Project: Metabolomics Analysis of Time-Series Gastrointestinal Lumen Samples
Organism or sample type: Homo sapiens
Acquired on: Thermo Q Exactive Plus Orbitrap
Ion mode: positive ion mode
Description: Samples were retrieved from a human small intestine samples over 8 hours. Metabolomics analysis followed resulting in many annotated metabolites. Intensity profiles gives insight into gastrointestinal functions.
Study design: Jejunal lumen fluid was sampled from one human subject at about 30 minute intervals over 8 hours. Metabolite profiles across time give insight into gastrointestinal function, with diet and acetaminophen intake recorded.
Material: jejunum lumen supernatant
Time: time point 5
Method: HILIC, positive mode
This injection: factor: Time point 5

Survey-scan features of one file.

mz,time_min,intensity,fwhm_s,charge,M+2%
135.1019,3.45,7.0e5,2,-,-
303.0719,3.47,2.7e5,23,-,-
101.0793,3.47,6.1e5,12,-,-
214.0745,3.47,5.0e5,55,-,-
214.1467,3.47,6.0e5,8,1,-
74.0966,3.48,1.9e6,2,-,-
111.0919,3.48,3.0e5,103,-,-
60.0447,3.48,8.1e5,3,-,-
100.0780,3.48,2.1e5,2,-,-
432.3970,3.49,3.5e5,5,-,-
431.3930,3.51,1.2e6,5,-,-
214.1503,3.51,4.0e5,3,-,-
135.1019,3.52,7.3e5,8,-,-
214.1437,3.52,2.5e5,2,-,-
102.1280,3.53,1.4e6,6,-,-
88.1123,3.53,8.4e5,3,-,-
74.0966,3.53,1.8e6,7,-,-
214.1482,3.53,6.1e5,3,-,-
214.1439,3.56,3.0e5,3,-,-
92.0371,3.57,2.3e5,3,-,-
212.1035,3.59,3.4e5,6,-,-
77.0389,3.60,1.5e6,6,1,-
342.2648,3.60,2.8e5,5,-,-
534.3471,3.60,2.5e5,14,-,-
88.1123,3.62,9.0e5,3,-,-
124.0872,3.63,4.3e5,29,-,-
77.0387,3.65,1.4e6,2,-,-
220.1185,3.65,1.3e6,7,-,-
358.2961,3.65,8.4e5,5,1,-
242.1003,3.65,2.1e5,6,-,-
330.1191,3.65,1.9e5,15,-,-
100.0396,3.65,1.8e5,5,-,-
214.0363,3.66,3.2e5,5,-,-
382.2960,3.66,2.4e5,6,1,-
105.0450,3.66,1.8e5,6,-,-
74.0966,3.66,1.7e6,6,-,-
369.0438,3.66,5.6e5,13,-,-
198.1773,3.66,1.9e5,2,-,-
347.0618,3.67,5.6e5,13,-,-
403.3622,3.68,1.6e6,6,1,-
392.1197,3.68,1.6e6,14,1,3
364.0883,3.68,1.6e6,14,1,4
370.2962,3.68,3.9e5,5,1,-
356.2803,3.68,2.5e5,4,-,-
114.0916,3.70,4.2e5,61,-,-
231.0848,3.70,4.2e5,5,-,-
178.1343,3.72,7.4e5,11,1,-
214.0711,3.73,2.4e5,24,-,-
74.0966,3.74,1.7e6,3,-,-
146.9807,3.74,1.1e6,16,-,-
214.0358,3.74,4.2e5,1,-,-
598.2511,3.74,2.0e5,7,-,-
214.0332,3.74,6.5e5,17,-,-
101.0793,3.74,6.3e5,20,-,-
111.0919,3.74,2.3e5,6,-,-
465.3333,3.76,3.9e5,13,1,-
92.0371,3.77,2.3e5,6,-,-
74.0966,3.77,1.8e6,4,-,-
150.0917,3.78,3.5e5,8,-,-
198.1773,3.78,2.6e5,7,-,-
77.0388,3.79,1.6e6,5,-,-
342.2646,3.80,1.9e5,6,-,-
144.9825,3.81,2.4e6,18,-,-
60.0447,3.82,8.7e5,16,-,-
139.0505,3.82,1.0e6,6,1,-
77.0387,3.83,1.5e6,7,-,-
368.2803,3.83,2.4e5,6,-,-
214.1510,3.84,3.5e5,4,-,-
135.1171,3.85,1.9e5,21,-,-
111.0919,3.85,2.1e5,7,-,-
60.0447,3.86,7.4e5,2,-,-
358.2959,3.86,5.5e5,6,1,-
100.0779,3.86,2.2e5,3,-,-
214.1468,3.87,5.5e5,9,-,-
74.0966,3.87,1.8e6,4,-,-
60.0447,3.89,8.5e5,4,-,-
118.0655,3.91,2.3e6,1,-,-
214.0345,3.91,5.6e5,3,1,-
375.3306,3.92,1.9e6,6,1,-
471.2923,3.92,4.8e5,15,-,-
142.0041,3.92,2.0e5,7,-,-
370.2961,3.92,2.8e5,6,-,-
77.0387,3.93,1.7e6,3,1,-
214.0320,3.93,5.4e5,3,-,-
470.2887,3.93,1.6e6,16,-,-
494.3681,3.93,1.1e6,14,1,-
101.0793,3.93,6.1e5,6,-,-
214.1443,3.93,3.3e5,3,-,-
214.1510,3.95,2.8e5,4,-,-
60.0447,3.95,8.8e5,3,-,-
149.0965,3.97,1.8e5,10,-,-
225.1487,3.97,2.7e5,11,-,-
207.1386,3.98,2.5e6,12,1,-
432.2601,3.98,1.2e6,12,1,-
387.2022,3.98,9.0e5,11,1,-
95.0857,3.98,2.2e5,9,-,-
409.1844,3.99,6.4e5,13,-,-
102.1281,4.00,1.9e6,2,-,-
214.1499,4.00,4.1e5,2,-,-
214.0358,4.00,3.8e5,4,-,-
101.0793,4.01,5.6e5,2,-,-
74.0966,4.02,1.7e6,5,-,-
60.0447,4.03,8.6e5,7,-,-
92.0371,4.03,4.3e5,1,-,-
77.0387,4.04,1.7e6,2,1,-
356.2804,4.04,7.7e5,6,1,-
198.1772,4.04,2.3e5,2,-,-
102.1280,4.05,2.0e6,2,-,-
146.9807,4.05,9.9e5,5,-,-
74.0966,4.06,1.7e6,2,-,-
89.0599,4.07,2.3e5,140,-,-
74.0966,4.08,1.6e6,2,-,-
214.0297,4.09,3.7e5,3,-,-
198.1773,4.09,2.3e5,3,-,-
80.0496,4.09,2.2e5,22,-,-
146.9807,4.10,1.0e6,2,-,-
60.0447,4.10,8.0e5,1,1,-
431.3852,4.10,7.6e5,66,-,-
107.0705,4.10,1.8e5,55,-,-
100.0782,4.11,2.0e5,4,-,-
77.0387,4.11,1.7e6,7,-,-
214.1022,4.11,1.0e6,30,-,-
214.1092,4.12,2.5e5,6,-,-
214.0335,4.12,6.4e5,11,-,-
102.1280,4.13,1.5e6,8,-,-
123.1003,4.13,7.5e5,2,-,-
101.0793,4.13,6.4e5,9,-,-
231.1112,4.13,2.3e5,7,-,-
273.2543,4.13,2.0e5,71,-,-
163.1332,4.14,1.1e6,25,-,-
432.3887,4.14,2.5e5,50,-,-
74.0966,4.15,1.7e6,2,-,-
214.1451,4.16,6.1e5,3,-,-
88.1123,4.16,1.0e6,2,-,-
135.1019,4.16,6.6e5,12,-,-
74.0966,4.17,1.7e6,4,-,-
60.0447,4.17,7.9e5,4,-,-
124.0396,4.17,7.3e5,7,-,-
214.0371,4.18,2.3e5,2,-,-
146.9807,4.20,1.0e6,3,-,-
61.0400,4.20,5.8e5,5,-,-
301.1191,4.21,2.9e5,9,1,-
118.0655,4.22,2.5e6,3,-,-
356.2804,4.22,7.5e5,5,1,-
214.0676,4.22,2.0e5,12,-,-
101.0793,4.23,6.7e5,113,-,-
214.1448,4.24,4.9e5,2,-,-
60.0447,4.24,8.1e5,6,-,-
342.2648,4.24,4.9e5,7,1,-
108.0810,4.24,2.0e5,29,-,-
109.0763,4.25,3.9e5,6,-,-
284.1167,4.28,2.1e5,10,-,-
196.1553,4.29,2.3e5,46,-,-
214.1487,4.29,5.7e5,7,-,-
77.0387,4.29,1.7e6,6,1,-
74.0966,4.31,1.7e6,6,-,-
60.0447,4.33,9.2e5,6,-,-
214.0312,4.33,4.3e5,2,-,-
331.0813,4.33,1.9e5,6,-,-
214.1505,4.34,4.3e5,2,-,-
223.9886,4.34,2.3e5,44,-,-
239.1493,4.34,2.0e5,36,-,-
102.1279,4.36,1.6e6,2,-,-
354.1572,4.36,2.2e5,6,-,-
214.1022,4.36,9.7e5,11,-,-
406.1870,4.36,3.2e5,8,-,-
72.0809,4.36,2.0e5,10,-,-
342.2397,4.36,1.9e5,4,-,-
146.9807,4.38,1.2e6,10,-,-
151.0969,4.38,8.1e5,115,-,-
135.1019,4.38,6.8e5,97,-,-
412.3068,4.38,2.1e5,4,1,-
74.0966,4.39,1.6e6,4,-,-
316.2490,4.39,2.5e5,9,-,-
77.0388,4.40,1.5e6,5,-,-
214.1432,4.40,2.5e5,2,-,-
366.1250,4.40,1.8e5,9,-,-
60.0447,4.41,7.8e5,3,-,-
102.1280,4.42,1.7e6,5,-,-
100.1122,4.42,1.8e5,15,-,-
74.0966,4.43,1.5e6,2,-,-
365.1215,4.43,8.3e5,9,-,-
214.0359,4.43,3.5e5,4,-,-
230.1409,4.44,3.0e5,50,1,-
360.1661,4.45,2.1e6,9,1,4
388.1975,4.45,1.1e6,8,1,-
214.0325,4.45,6.4e5,20,-,-
302.2335,4.45,6.0e5,9,1,-
72.0810,4.45,1.9e5,20,-,-
163.1332,4.45,1.1e6,19,-,-
484.3103,4.45,5.3e5,5,1,-
467.3031,4.45,3.3e5,5,-,-
137.0461,4.45,3.0e5,5,-,-
123.0443,4.45,2.5e5,10,-,-
102.1280,4.46,1.7e6,4,-,-
501.3369,4.46,1.0e6,4,1,3
61.0400,4.46,5.5e5,40,-,-
198.1772,4.46,2.1e5,2,-,-
80.1342,4.46,6.6e5,2,-,-
114.0916,4.46,4.2e5,42,-,-
